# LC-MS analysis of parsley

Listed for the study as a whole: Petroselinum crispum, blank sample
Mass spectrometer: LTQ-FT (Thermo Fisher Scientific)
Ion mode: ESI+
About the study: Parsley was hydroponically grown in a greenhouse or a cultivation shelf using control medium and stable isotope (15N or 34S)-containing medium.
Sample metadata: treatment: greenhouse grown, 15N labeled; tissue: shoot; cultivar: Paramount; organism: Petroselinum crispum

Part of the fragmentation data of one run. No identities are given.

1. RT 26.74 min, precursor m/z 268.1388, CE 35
small peaks at m/z 88.9512 / 222.1565 / 197.0061 / 131.0634 / 223.2016 / 125.0088 / 182.1594 / 166.0226 / 212.1754 / 240.1917 / 184.1227.
big peaks at m/z 250.7208 / 232.8220 / 249.9019.

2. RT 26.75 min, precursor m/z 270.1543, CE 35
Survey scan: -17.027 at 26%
small peaks at m/z 222.0977 / 211.1420 / 184.9405 / 225.0048 / 189.0603 / 145.0020 / 146.0950 / 181.9627 / 118.9199 / 246.8579 / 242.1611.
mid-size peaks at m/z 153.0087 / 228.9954.
big peaks at m/z 253.0485.

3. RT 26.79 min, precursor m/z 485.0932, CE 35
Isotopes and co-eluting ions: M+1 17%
small peaks at m/z 467.2146 / 337.0819 / 354.2686.
big peaks at m/z 355.1025.

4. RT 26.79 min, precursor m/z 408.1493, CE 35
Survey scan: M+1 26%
small peaks at m/z 399.8962 / 245.8975 / 247.0541 / 390.3348 / 180.0574 / 371.6593 / 245.2513 / 389.6910 / 226.9095 / 363.1437.
mid-size peaks at m/z 399.1524.
big peaks at m/z 210.9819.

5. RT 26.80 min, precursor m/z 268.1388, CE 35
small peaks at m/z 222.1729 / 212.2403 / 182.1282 / 253.2019 / 163.0506 / 208.0005 / 223.9877.
mid-size peaks at m/z 88.9547 / 233.1780 / 259.2071 / 249.1164 / 222.9158.
big peaks at m/z 250.8225 / 250.1427.

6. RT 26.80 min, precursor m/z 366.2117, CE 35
small peaks at m/z 217.1518 / 321.1231 / 146.0166 / 158.1213 / 184.9953 / 320.0999 / 263.9505.
mid-size peaks at m/z 186.1783 / 203.0458 / 203.9694 / 349.0595 / 351.0572 / 233.0327.
big peaks at m/z 348.1396.

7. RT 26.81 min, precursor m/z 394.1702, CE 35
small peaks at m/z 384.7215 / 377.1643 / 146.9598 / 231.1532 / 352.1761 / 376.1190 / 262.0870 / 350.2690.
mid-size peaks at m/z 179.0574 / 340.6614 / 358.3753 / 385.3828.
big peaks at m/z 215.1142 / 196.9604.

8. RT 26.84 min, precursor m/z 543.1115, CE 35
small peaks at m/z 412.2713 / 309.1395 / 525.1381 / 319.1351 / 232.9996 / 524.2222.
big peaks at m/z 336.9637 / 413.0348.

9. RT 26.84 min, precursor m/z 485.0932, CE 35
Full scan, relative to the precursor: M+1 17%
small peaks at m/z 467.1884 / 336.9751.
big peaks at m/z 355.0173.

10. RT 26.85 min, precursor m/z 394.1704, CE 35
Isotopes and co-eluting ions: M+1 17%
small peaks at m/z 231.9207 / 230.9937 / 146.9932 / 322.8705 / 377.2939 / 335.1511 / 329.1025 / 118.9789 / 358.7635 / 347.6683.
mid-size peaks at m/z 178.9856 / 376.2108.
big peaks at m/z 214.9750 / 196.8730.

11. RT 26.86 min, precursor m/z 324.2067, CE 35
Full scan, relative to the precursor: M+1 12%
small peaks at m/z 212.0526.
big peaks at m/z 268.1941.

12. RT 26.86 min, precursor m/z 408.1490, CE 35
small peaks at m/z 390.4658 / 228.7498 / 399.0444 / 399.6945 / 389.4310 / 179.1320 / 331.2025 / 349.0174 / 245.2171 / 246.1078 / 371.3941 / 373.0841.
mid-size peaks at m/z 247.1765.
big peaks at m/z 211.0056.

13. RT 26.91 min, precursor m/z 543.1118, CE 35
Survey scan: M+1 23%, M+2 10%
small peaks at m/z 525.1627 / 309.1324 / 338.0587 / 233.1844 / 414.1149 / 319.0991 / 467.1511.
big peaks at m/z 337.0179 / 413.0896.

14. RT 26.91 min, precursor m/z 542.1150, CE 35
small peaks at m/z 308.0477 / 309.0114 / 233.0329 / 319.0995 / 232.0876 / 318.1026 / 466.0491 / 523.0121.
mid-size peaks at m/z 413.0318 / 524.1744.
big peaks at m/z 412.0486 / 335.9617 / 336.9978.

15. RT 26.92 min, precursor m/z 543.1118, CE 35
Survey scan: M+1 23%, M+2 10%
small peaks at m/z 527.1136 / 311.0974 / 321.1028 / 526.1916 / 233.0949 / 310.1272 / 235.0633 / 469.0963.
mid-size peaks at m/z 338.1191 / 414.0545 / 336.9693 / 413.0590.
big peaks at m/z 339.1033 / 415.0315.

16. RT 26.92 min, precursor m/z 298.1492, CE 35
small peaks at m/z 115.0469 / 239.1700 / 221.2310 / 289.1697 / 256.1428 / 252.9921.
mid-size peaks at m/z 279.2180 / 280.8922 / 262.8861 / 180.0209 / 280.1833 / 100.9674 / 135.9033.
big peaks at m/z 118.9133.

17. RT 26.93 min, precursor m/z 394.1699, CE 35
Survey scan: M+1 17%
small peaks at m/z 375.3335 / 136.9365 / 340.8920 / 147.0937 / 232.1895 / 349.1524 / 321.1989.
mid-size peaks at m/z 358.8177 / 178.9998 / 377.2818 / 376.4121 / 350.0936.
big peaks at m/z 196.9499 / 214.9463.

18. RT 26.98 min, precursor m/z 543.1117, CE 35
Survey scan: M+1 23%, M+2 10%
small peaks at m/z 525.1152 / 309.0586 / 338.0571 / 233.1391 / 414.0250 / 319.0781 / 467.1822.
big peaks at m/z 337.0609 / 413.0106.

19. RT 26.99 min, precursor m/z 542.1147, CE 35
small peaks at m/z 308.0055 / 309.0944 / 233.0315 / 319.1193 / 318.1157 / 232.0035 / 379.2604 / 466.1625 / 394.0291.
mid-size peaks at m/z 413.0001 / 524.2189.
big peaks at m/z 336.0358 / 412.0480 / 337.0767.

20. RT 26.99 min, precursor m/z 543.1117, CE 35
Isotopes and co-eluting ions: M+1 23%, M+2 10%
small peaks at m/z 311.0663 / 527.1541 / 526.2716 / 321.0773 / 233.0764 / 310.0883 / 309.0909 / 235.0941.
mid-size peaks at m/z 414.0896 / 338.0123 / 337.0784 / 413.0607.
big peaks at m/z 339.0741 / 415.0211.

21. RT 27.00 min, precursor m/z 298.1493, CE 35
small peaks at m/z 221.2274 / 114.9671 / 289.1177 / 239.2170 / 222.0794 / 245.1073.
mid-size peaks at m/z 280.8710 / 180.0794 / 279.2021 / 280.1061 / 101.0167 / 135.9844.
big peaks at m/z 118.8853 / 262.9982.

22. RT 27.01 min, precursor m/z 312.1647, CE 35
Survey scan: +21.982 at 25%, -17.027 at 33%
small peaks at m/z 284.2255 / 180.8824 / 271.1039 / 283.3149 / 277.0701 / 267.0294 / 268.1986 / 164.0574 / 285.2996 / 114.8812 / 195.8385.
mid-size peaks at m/z 295.0253 / 181.9797.
big peaks at m/z 294.0842.

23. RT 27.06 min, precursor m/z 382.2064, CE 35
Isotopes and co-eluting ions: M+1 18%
small peaks at m/z 131.0957 / 120.9680 / 338.3236 / 234.1833 / 292.2284.
mid-size peaks at m/z 310.8643 / 293.0052 / 364.3622 / 346.9642 / 168.9599 / 346.0308 / 328.7589.
big peaks at m/z 166.9284 / 149.0604.

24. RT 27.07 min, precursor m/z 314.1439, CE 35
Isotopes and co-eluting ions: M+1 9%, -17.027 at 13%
small peaks at m/z 152.1052 / 286.3371 / 271.2341 / 268.2626 / 278.8988 / 179.9961 / 285.2147.
big peaks at m/z 296.7271.

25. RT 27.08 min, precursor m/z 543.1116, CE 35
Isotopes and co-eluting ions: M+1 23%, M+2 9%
small peaks at m/z 525.1244 / 309.1196 / 526.1743 / 233.0041 / 319.0889 / 310.1675 / 339.1284 / 320.1265 / 234.1685 / 467.0824.
mid-size peaks at m/z 337.9952 / 414.0747.
big peaks at m/z 337.0101 / 413.0224.

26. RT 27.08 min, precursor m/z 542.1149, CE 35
small peaks at m/z 308.1219 / 410.9983 / 233.0981 / 309.1202 / 335.1537 / 319.2025 / 232.0657 / 380.1637.
mid-size peaks at m/z 379.1907 / 413.1436 / 524.1638.
big peaks at m/z 412.0125 / 336.0546 / 337.0350.

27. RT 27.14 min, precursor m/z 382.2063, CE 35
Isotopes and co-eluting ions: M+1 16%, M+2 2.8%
small peaks at m/z 310.2849 / 131.0136 / 338.1982 / 185.0032 / 233.9648 / 346.2877 / 329.1598.
mid-size peaks at m/z 149.0448 / 346.9521 / 311.0992 / 364.4239 / 121.0822.
big peaks at m/z 166.9459 / 292.8889.

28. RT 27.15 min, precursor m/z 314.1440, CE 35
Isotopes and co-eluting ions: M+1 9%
small peaks at m/z 295.8618 / 271.1141 / 286.3058 / 120.9723 / 151.9509 / 300.2264 / 279.0020 / 304.7263 / 215.1909 / 237.2085 / 282.1359 / 226.2413.
mid-size peaks at m/z 134.8904.
big peaks at m/z 296.7197.

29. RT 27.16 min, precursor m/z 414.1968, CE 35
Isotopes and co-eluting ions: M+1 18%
small peaks at m/z 294.3255 / 252.1897 / 360.7200 / 234.1063 / 259.1427 / 394.3839 / 276.9445 / 301.3314.
mid-size peaks at m/z 295.0586 / 264.7493 / 229.0071.
big peaks at m/z 199.0347 / 396.4457 / 216.8585.

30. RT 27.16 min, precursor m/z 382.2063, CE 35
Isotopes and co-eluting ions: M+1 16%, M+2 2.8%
small peaks at m/z 346.8614 / 337.0232 / 260.9645 / 316.7482 / 233.2101.
mid-size peaks at m/z 166.8835 / 294.0387 / 235.0671 / 253.1974 / 168.0560 / 148.9946 / 149.9892.
big peaks at m/z 365.2414 / 221.1164.

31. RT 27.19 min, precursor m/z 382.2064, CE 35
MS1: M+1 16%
small peaks at m/z 121.0361 / 131.0971 / 346.0670 / 251.2335 / 364.9563 / 311.3823.
mid-size peaks at m/z 148.9723 / 346.7061 / 329.0300 / 328.0621 / 234.1062 / 364.1614.
big peaks at m/z 166.9238 / 292.8286.

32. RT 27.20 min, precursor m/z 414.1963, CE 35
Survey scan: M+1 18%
small peaks at m/z 378.2596 / 395.0848 / 294.3644 / 378.9767 / 360.7876 / 264.7819 / 234.1771.
mid-size peaks at m/z 216.9689 / 397.0258 / 295.0273 / 228.9852 / 258.7400.
big peaks at m/z 198.9778 / 396.2163.

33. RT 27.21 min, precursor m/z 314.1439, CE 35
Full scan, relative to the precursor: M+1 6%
small peaks at m/z 295.9852 / 120.9981 / 295.3078 / 286.3217 / 180.0174 / 300.1075 / 152.0503.
mid-size peaks at m/z 134.9531.
big peaks at m/z 296.7007.

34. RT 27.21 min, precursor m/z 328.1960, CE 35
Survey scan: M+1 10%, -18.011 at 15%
small peaks at m/z 309.1796 / 102.9979 / 148.9103 / 283.0196 / 311.2506 / 133.0701 / 293.0291 / 281.9272 / 165.9594 / 183.0275 / 319.2914 / 292.3373.
mid-size peaks at m/z 310.3215.
big peaks at m/z 120.9251.

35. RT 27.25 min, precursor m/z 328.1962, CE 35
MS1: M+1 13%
small peaks at m/z 103.0182 / 283.0273 / 148.8688 / 268.9564 / 165.9919 / 133.0349 / 251.2050 / 311.0403 / 252.1807 / 282.2890 / 165.1547.
mid-size peaks at m/z 310.2555 / 309.2246.
big peaks at m/z 121.0110.

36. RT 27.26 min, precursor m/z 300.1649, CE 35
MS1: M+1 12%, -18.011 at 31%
small peaks at m/z 103.0365 / 88.9916 / 254.0364 / 264.0872.
mid-size peaks at m/z 286.0945.
big peaks at m/z 121.0077.

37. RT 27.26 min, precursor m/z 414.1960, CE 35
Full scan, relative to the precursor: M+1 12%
small peaks at m/z 252.0438 / 251.0759 / 246.9368 / 263.7688 / 153.1076.
mid-size peaks at m/z 216.9809 / 294.9512 / 228.9811 / 378.8137 / 264.7975 / 397.0020 / 395.4307.
big peaks at m/z 199.0388 / 396.3692.

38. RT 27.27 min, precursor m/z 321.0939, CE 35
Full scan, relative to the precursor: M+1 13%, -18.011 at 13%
small peaks at m/z 231.0811 / 285.2403 / 261.2030 / 273.9176 / 145.0457 / 140.9245 / 293.3578 / 156.9792 / 216.9402.
mid-size peaks at m/z 159.0450 / 275.0730 / 162.9657 / 311.9933.
big peaks at m/z 303.1784.

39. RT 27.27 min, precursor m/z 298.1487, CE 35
small peaks at m/z 221.1213 / 284.0565 / 252.0432 / 289.1034 / 239.2347 / 267.1552.
mid-size peaks at m/z 263.0147 / 180.0094 / 281.0881 / 135.9827 / 279.1698 / 100.8511.
big peaks at m/z 280.3417 / 118.9531.

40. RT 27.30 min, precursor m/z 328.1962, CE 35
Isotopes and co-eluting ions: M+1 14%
small peaks at m/z 251.1479 / 269.1807 / 103.0397 / 283.1955 / 148.9005 / 252.1711 / 237.1566 / 133.0333 / 311.0438 / 177.1034 / 165.9985.
mid-size peaks at m/z 309.1943 / 310.2649.
big peaks at m/z 120.9779.

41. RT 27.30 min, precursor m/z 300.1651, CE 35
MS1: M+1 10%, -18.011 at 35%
small peaks at m/z 286.0642 / 281.9088 / 102.9983 / 281.2032 / 272.2305.
big peaks at m/z 120.9565 / 282.6862.

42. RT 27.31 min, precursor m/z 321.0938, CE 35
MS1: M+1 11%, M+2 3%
small peaks at m/z 277.1105 / 140.9530 / 162.9349 / 255.1251 / 261.0670 / 312.2247 / 215.1257 / 291.2384 / 250.9653.
mid-size peaks at m/z 158.9249 / 284.9856 / 275.0742 / 274.1027.
big peaks at m/z 302.9957.

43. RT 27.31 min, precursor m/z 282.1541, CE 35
small peaks at m/z 240.1816 / 237.9871 / 246.8102 / 219.1039 / 99.0589 / 256.1152 / 224.0033.
mid-size peaks at m/z 199.8748 / 103.0255 / 236.1205 / 84.9537 / 264.9366 / 229.0583.
big peaks at m/z 264.1524.

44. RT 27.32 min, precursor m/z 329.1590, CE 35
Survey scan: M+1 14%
small peaks at m/z 284.0228 / 167.0481 / 287.1869 / 282.9838 / 270.0438 / 319.8761 / 149.0486 / 269.1449.
mid-size peaks at m/z 253.0840 / 122.0051 / 250.8737.
big peaks at m/z 120.9469 / 310.2070 / 311.1918.

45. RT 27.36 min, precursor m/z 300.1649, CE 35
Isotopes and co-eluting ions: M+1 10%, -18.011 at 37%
small peaks at m/z 286.0143 / 281.9536 / 102.9208 / 281.1141 / 89.0376 / 291.0958 / 241.2199.
big peaks at m/z 120.9802.

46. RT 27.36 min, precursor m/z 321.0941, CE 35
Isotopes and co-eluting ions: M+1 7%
small peaks at m/z 201.0797 / 144.9189 / 302.1458 / 219.1178 / 311.2015 / 209.1448 / 177.1335 / 277.1618 / 276.3034 / 187.0648.
mid-size peaks at m/z 285.0671 / 275.0802.
big peaks at m/z 303.0896 / 159.0254.

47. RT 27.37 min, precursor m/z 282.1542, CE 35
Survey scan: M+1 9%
small peaks at m/z 272.9321 / 266.1407 / 150.0102 / 236.0995 / 251.1157 / 128.9712 / 192.1866 / 200.0839 / 205.1189 / 172.2144.
mid-size peaks at m/z 102.9791 / 85.0002 / 265.2570.
big peaks at m/z 264.2257.

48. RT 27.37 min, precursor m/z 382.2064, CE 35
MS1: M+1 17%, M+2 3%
small peaks at m/z 168.0463 / 167.0147 / 293.8738 / 217.1386 / 149.1473 / 163.1233 / 311.3395 / 261.0333 / 291.2200.
mid-size peaks at m/z 235.0334 / 221.1365 / 365.1905 / 307.2277.
big peaks at m/z 253.0719.

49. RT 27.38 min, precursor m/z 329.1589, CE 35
small peaks at m/z 300.8093 / 285.0590 / 174.9947 / 197.0642 / 166.9511 / 102.8653 / 199.1636.
mid-size peaks at m/z 122.0600 / 251.0401 / 252.1612.
big peaks at m/z 310.2768 / 121.0333 / 311.2537 / 252.8871.

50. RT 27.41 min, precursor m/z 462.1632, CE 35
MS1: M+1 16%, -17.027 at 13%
small peaks at m/z 151.0830 / 375.8129.
mid-size peaks at m/z 426.0321 / 425.2516 / 349.9686 / 408.9995 / 330.3485 / 346.1876 / 251.0489.
big peaks at m/z 312.8060 / 193.0726 / 444.8086 / 444.0090 / 207.0006.

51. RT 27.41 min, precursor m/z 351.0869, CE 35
small peaks at m/z 170.9431.
big peaks at m/z 188.9593.

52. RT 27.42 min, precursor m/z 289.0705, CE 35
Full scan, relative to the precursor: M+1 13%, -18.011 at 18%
small peaks at m/z 140.9599 / 162.8991 / 178.9401 / 160.9735 / 243.1364 / 130.9729 / 253.1848 / 113.0592 / 148.9891 / 247.0766 / 235.0939 / 234.1570.
mid-size peaks at m/z 271.1003.
big peaks at m/z 157.0368.

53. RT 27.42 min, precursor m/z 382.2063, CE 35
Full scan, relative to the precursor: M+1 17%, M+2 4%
small peaks at m/z 221.0366 / 365.1511 / 166.9359 / 307.2672 / 168.0953 / 216.9625 / 347.8331 / 162.9471 / 347.1221 / 294.0660 / 150.0563 / 293.2577.
mid-size peaks at m/z 234.9801.
big peaks at m/z 253.1559.

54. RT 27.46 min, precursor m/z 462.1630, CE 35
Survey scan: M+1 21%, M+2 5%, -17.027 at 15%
mid-size peaks at m/z 193.0952 / 408.7231 / 264.7850 / 151.0069 / 179.0462 / 418.0504 / 246.9636 / 453.1279 / 161.1248.
big peaks at m/z 444.7368 / 443.8124 / 206.9042 / 250.8259 / 312.8362.

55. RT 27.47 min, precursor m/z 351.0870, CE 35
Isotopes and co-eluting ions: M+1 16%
small peaks at m/z 170.9852.
big peaks at m/z 188.9569.

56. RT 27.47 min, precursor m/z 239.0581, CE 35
small peaks at m/z 132.9276 / 101.0116 / 150.8808 / 82.9915 / 193.0927.
big peaks at m/z 220.9993.

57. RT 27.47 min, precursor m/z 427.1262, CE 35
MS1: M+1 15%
small peaks at m/z 389.1070 / 296.9890 / 417.4874 / 247.2812 / 279.1733 / 418.2867 / 380.3353 / 324.0622.
mid-size peaks at m/z 383.2629 / 265.1613 / 381.1149.
big peaks at m/z 351.0325 / 409.0507 / 362.1821.

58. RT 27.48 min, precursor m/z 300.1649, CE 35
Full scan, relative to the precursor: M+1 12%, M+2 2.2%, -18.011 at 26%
small peaks at m/z 283.9354 / 265.0484 / 255.0975 / 287.1515 / 217.1804 / 163.0484 / 241.1287 / 233.1462.
mid-size peaks at m/z 120.9034 / 247.1248 / 122.0287.
big peaks at m/z 286.0893 / 283.0699 / 139.0359.

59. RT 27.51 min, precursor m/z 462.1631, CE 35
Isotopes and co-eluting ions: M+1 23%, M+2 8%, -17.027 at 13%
small peaks at m/z 207.1174 / 264.7879 / 424.6707 / 179.2156 / 180.1141 / 211.0436 / 250.2547 / 224.9019.
mid-size peaks at m/z 192.8699 / 444.0772 / 444.7032 / 250.9579.
big peaks at m/z 426.6773 / 425.8916.

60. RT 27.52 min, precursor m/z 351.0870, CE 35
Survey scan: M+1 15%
small peaks at m/z 170.9353.
big peaks at m/z 188.9634.

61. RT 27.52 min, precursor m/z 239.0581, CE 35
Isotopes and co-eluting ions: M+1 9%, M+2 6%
small peaks at m/z 133.0378 / 101.0288 / 82.9292 / 150.8893.
big peaks at m/z 221.0369.

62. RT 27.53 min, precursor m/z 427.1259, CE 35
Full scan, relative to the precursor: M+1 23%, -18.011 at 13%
small peaks at m/z 265.1019 / 418.2011 / 389.2323 / 321.2628 / 297.1965 / 400.2332 / 381.2220 / 311.0988 / 279.1909.
mid-size peaks at m/z 409.2081 / 361.9569 / 383.2913 / 247.0877.
big peaks at m/z 351.0739.

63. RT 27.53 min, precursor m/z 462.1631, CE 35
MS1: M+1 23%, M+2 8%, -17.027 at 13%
mid-size peaks at m/z 341.0200 / 416.9630 / 166.9936 / 331.2540 / 301.1567 / 402.8320 / 297.0909 / 387.1811 / 263.1552 / 233.0731.
big peaks at m/z 427.5087 / 445.2737 / 364.9426 / 315.2167.

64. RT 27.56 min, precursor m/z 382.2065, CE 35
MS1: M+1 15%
small peaks at m/z 233.0872 / 363.6534 / 332.8019.
mid-size peaks at m/z 253.1334 / 346.8220 / 148.9741 / 328.9514 / 364.3300 / 235.1571 / 306.1736.
big peaks at m/z 252.1390 / 292.9506 / 166.9527 / 234.1071.

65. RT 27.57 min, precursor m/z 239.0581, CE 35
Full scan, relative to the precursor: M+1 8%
small peaks at m/z 132.9171 / 101.0077 / 150.9757 / 82.9745.
big peaks at m/z 221.0194.

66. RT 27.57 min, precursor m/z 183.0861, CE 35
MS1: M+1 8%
small peaks at m/z 128.9545 / 141.9426 / 68.9512 / 136.9814 / 111.0077 / 98.9456 / 155.0650 / 123.0042.
big peaks at m/z 164.9557 / 146.9594.

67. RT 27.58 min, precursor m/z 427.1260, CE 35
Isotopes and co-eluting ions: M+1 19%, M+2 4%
small peaks at m/z 297.1286 / 408.3464 / 327.0500 / 391.2039 / 380.4175 / 247.0612 / 321.3230 / 303.3463 / 383.2855.
mid-size peaks at m/z 409.0627 / 265.1913 / 361.9368 / 381.3439.
big peaks at m/z 351.0848.

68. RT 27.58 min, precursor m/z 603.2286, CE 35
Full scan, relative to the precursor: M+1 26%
mid-size peaks at m/z 412.6659 / 559.1555 / 426.8990 / 423.1755 / 371.3730 / 453.2809 / 219.1195 / 549.1858 / 251.1604.
big peaks at m/z 441.0275 / 585.1871 / 365.1299 / 400.0284 / 239.0432.

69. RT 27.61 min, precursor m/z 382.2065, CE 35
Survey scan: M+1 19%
small peaks at m/z 338.2126 / 185.0077 / 310.9175 / 137.0504.
mid-size peaks at m/z 328.9391 / 235.0309 / 346.6708 / 149.0320 / 233.9864 / 233.1211.
big peaks at m/z 252.1394 / 292.9117 / 253.1206 / 167.0723.

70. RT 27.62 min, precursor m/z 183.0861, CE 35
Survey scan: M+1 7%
small peaks at m/z 128.9576 / 141.8978 / 110.9803 / 68.8915 / 98.9439 / 137.0526 / 155.1105 / 123.0546 / 86.9755.
big peaks at m/z 165.0418 / 147.0541.

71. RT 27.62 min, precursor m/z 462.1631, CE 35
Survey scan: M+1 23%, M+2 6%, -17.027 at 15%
mid-size peaks at m/z 167.1517 / 331.2148 / 287.1320 / 249.0567 / 341.0871 / 417.1178 / 403.8633 / 431.1816 / 250.7770 / 301.3100.
big peaks at m/z 315.1815 / 445.1723 / 365.1674 / 427.3040.

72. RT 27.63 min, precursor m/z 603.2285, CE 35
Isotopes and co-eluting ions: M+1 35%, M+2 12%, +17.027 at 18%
mid-size peaks at m/z 417.2946 / 420.9662 / 582.0417 / 471.2590 / 364.9108 / 239.1537 / 585.4208 / 422.3024 / 455.1837 / 209.2378 / 339.2195 / 451.1901 / 363.1270.
big peaks at m/z 584.7272.

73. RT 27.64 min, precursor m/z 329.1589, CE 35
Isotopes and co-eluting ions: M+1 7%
small peaks at m/z 282.9747 / 250.9253 / 241.2712 / 313.9596 / 103.1058 / 149.0764 / 239.0060 / 284.2973.
mid-size peaks at m/z 252.8496 / 167.0682 / 310.1547.
big peaks at m/z 120.9935 / 311.0883 / 122.0658.

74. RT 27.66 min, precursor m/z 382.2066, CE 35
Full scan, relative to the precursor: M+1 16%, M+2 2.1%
small peaks at m/z 233.0193 / 215.8350 / 346.1867 / 364.8676 / 237.0565 / 328.8309.
mid-size peaks at m/z 253.1345 / 292.9718 / 166.9837 / 234.9876 / 148.8774 / 364.1218.
big peaks at m/z 252.0610 / 234.1638.

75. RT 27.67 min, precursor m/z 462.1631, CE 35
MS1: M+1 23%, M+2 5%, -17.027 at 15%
small peaks at m/z 196.9756 / 233.1698 / 425.7948.
mid-size peaks at m/z 166.9517 / 249.0527 / 427.2040 / 301.1550 / 427.9188 / 341.0087 / 365.2294 / 287.3007 / 331.2600.
big peaks at m/z 315.2039 / 445.0636.

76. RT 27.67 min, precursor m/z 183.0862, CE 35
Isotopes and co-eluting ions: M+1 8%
small peaks at m/z 128.9918 / 141.9182 / 111.0028 / 68.9982 / 99.0081 / 137.0958 / 154.9533.
big peaks at m/z 164.9772 / 146.9847.

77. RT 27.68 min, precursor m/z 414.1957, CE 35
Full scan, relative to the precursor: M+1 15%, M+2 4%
small peaks at m/z 235.0208 / 325.0301 / 265.2122 / 216.2021 / 377.7123 / 297.3628.
mid-size peaks at m/z 217.0302 / 378.7005 / 405.0806 / 295.0989 / 228.8386 / 353.9007.
big peaks at m/z 199.0282 / 395.7450.

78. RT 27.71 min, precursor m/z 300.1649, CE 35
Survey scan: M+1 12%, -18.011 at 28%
small peaks at m/z 286.0721 / 103.0483 / 89.0308 / 291.2166.
big peaks at m/z 120.9643 / 282.6907.

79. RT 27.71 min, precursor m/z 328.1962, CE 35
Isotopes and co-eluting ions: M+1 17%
small peaks at m/z 102.9885 / 309.1636 / 239.1690 / 310.2667 / 282.3175 / 283.1902 / 240.1631 / 132.9842 / 311.0917.
big peaks at m/z 120.9902.

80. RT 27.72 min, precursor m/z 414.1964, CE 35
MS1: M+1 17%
small peaks at m/z 229.0073 / 370.7491 / 217.1636 / 397.1689.
mid-size peaks at m/z 294.7982 / 395.3306 / 378.6799 / 313.2003 / 266.1037 / 258.7592 / 398.4411 / 377.8471.
big peaks at m/z 396.4267 / 199.0512.

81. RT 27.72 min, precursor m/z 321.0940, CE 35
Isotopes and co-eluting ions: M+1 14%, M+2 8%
small peaks at m/z 275.3228 / 219.1166 / 191.0866 / 203.0473 / 312.1031.
mid-size peaks at m/z 162.9289 / 285.1489 / 216.8704 / 159.0896 / 302.0841 / 261.2189 / 210.0031 / 254.9197.
big peaks at m/z 303.0616.

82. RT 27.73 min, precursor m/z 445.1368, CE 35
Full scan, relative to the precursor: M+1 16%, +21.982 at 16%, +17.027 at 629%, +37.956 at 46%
mid-size peaks at m/z 247.2288 / 345.0991 / 369.2158 / 179.2257 / 398.8890 / 401.3977 / 307.2119 / 283.1714 / 357.3776 / 409.3278 / 435.7466.
big peaks at m/z 427.4270 / 426.7278 / 197.1532.

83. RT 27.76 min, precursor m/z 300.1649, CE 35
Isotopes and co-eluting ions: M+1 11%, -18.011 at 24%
small peaks at m/z 102.9613 / 286.1056 / 281.1813.
big peaks at m/z 121.0092.

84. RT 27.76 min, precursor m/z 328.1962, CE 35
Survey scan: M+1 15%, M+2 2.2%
small peaks at m/z 103.0168 / 310.2471 / 282.7349 / 309.3445 / 239.1463 / 240.2534 / 270.1136 / 310.9398.
big peaks at m/z 121.0001.

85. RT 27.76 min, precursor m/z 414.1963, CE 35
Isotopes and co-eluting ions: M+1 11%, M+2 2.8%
small peaks at m/z 360.6682 / 282.2947 / 153.1293 / 324.1448.
mid-size peaks at m/z 405.0691 / 395.2041 / 229.0089 / 294.8132 / 258.8874 / 377.9297 / 397.0648.
big peaks at m/z 199.1486 / 396.2847 / 217.0408.

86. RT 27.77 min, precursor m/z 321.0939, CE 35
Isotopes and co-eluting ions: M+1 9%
small peaks at m/z 277.1541 / 145.0162 / 158.9977 / 199.1449 / 273.1085 / 263.1697 / 275.1018 / 156.9835 / 312.2036 / 200.9136.
mid-size peaks at m/z 284.6915 / 163.0734 / 158.0410.
big peaks at m/z 303.1028.

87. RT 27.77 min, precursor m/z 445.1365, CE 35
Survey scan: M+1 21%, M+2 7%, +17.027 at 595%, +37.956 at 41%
small peaks at m/z 271.0681 / 263.0684 / 354.8397 / 409.3169 / 373.2153 / 408.6649 / 167.0468.
mid-size peaks at m/z 283.2680 / 307.3107 / 345.1032 / 216.0140 / 347.2773 / 327.0289.
big peaks at m/z 427.1194.

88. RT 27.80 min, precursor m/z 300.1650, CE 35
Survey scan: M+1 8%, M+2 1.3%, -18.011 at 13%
small peaks at m/z 103.0122 / 88.9567 / 286.1145.
big peaks at m/z 120.9571.

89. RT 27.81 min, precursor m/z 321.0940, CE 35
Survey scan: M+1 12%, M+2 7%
small peaks at m/z 255.1257 / 294.1102 / 233.2124 / 290.7955 / 214.8852 / 174.8907.
mid-size peaks at m/z 284.8940 / 162.8427 / 144.9176 / 312.0878 / 275.0202 / 311.3664 / 159.0153.
big peaks at m/z 302.9359.

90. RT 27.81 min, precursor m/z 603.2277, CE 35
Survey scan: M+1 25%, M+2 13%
mid-size peaks at m/z 405.2192 / 540.8953 / 527.2205 / 567.2802 / 339.2205 / 570.7654 / 509.2811 / 365.1194 / 559.7125 / 416.8152 / 305.3060.
big peaks at m/z 585.1268 / 441.0129 / 473.2496.

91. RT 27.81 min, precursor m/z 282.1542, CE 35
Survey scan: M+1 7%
small peaks at m/z 266.9814 / 207.2658 / 187.2012 / 192.0375 / 169.9007 / 258.8686 / 235.8940 / 170.8151 / 109.0423 / 246.0538 / 240.9756.
mid-size peaks at m/z 199.9361 / 266.0265.
big peaks at m/z 264.0735.
